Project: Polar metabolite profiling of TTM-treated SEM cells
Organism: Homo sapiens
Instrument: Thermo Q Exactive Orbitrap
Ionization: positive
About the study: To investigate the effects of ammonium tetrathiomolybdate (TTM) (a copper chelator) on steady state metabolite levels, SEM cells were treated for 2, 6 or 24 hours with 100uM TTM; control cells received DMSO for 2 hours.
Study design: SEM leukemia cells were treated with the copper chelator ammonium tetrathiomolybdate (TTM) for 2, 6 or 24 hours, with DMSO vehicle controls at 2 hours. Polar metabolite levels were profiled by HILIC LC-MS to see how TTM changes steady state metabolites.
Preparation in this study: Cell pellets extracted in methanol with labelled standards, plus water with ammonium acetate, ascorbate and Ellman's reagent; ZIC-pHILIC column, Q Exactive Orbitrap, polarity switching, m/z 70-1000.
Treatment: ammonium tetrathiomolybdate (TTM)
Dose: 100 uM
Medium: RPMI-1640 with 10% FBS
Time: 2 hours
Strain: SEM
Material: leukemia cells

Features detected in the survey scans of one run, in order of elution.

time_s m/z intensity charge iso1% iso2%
168 184.097 2.8e5 - - -
168 242.285 2.5e5 - - -
168 166.087 2.3e5 - - -
168 133.076 1.9e5 - - -
168 503.107 1.7e5 - - -
168 241.155 1.6e5 - - -
168 226.160 1.4e5 - - -
168 134.082 1.4e5 - - -
168 206.093 1.3e5 - - -
168 235.108 1.3e5 - - -
168 142.087 1.1e5 - - -
168 128.071 1.0e5 - - -
170 156.079 7.0e5 - - -
170 226.119 4.7e5 - - -
170 170.118 3.9e5 - - -
170 90.055 2.9e5 - - -
170 343.006 2.7e5 - - -
170 194.045 2.0e5 - - -
170 163.087 2.0e5 - - -
170 168.077 1.7e5 - - -
170 152.107 1.5e5 - - -
170 229.091 1.4e5 - - -
170 233.059 1.3e5 - - -
170 720.589 1.1e5 - - -
170 228.107 9.4e4 - - -
171 159.077 6.2e5 - - -
171 100.076 3.6e5 - - -
171 163.068 2.0e5 - - -
171 196.097 1.7e5 - - -
172 255.171 1.7e5 - - -
172 189.066 9.4e4 - - -
173 352.061 2.8e5 - - -
173 355.064 2.1e5 - - -
173 185.129 1.7e5 - - -
173 167.093 1.6e5 - - -
173 468.391 1.5e5 - - -
173 225.124 1.3e5 - - -
173 273.109 1.2e5 - - -
174 187.108 8.7e5 - - -
174 200.056 1.8e5 - - -
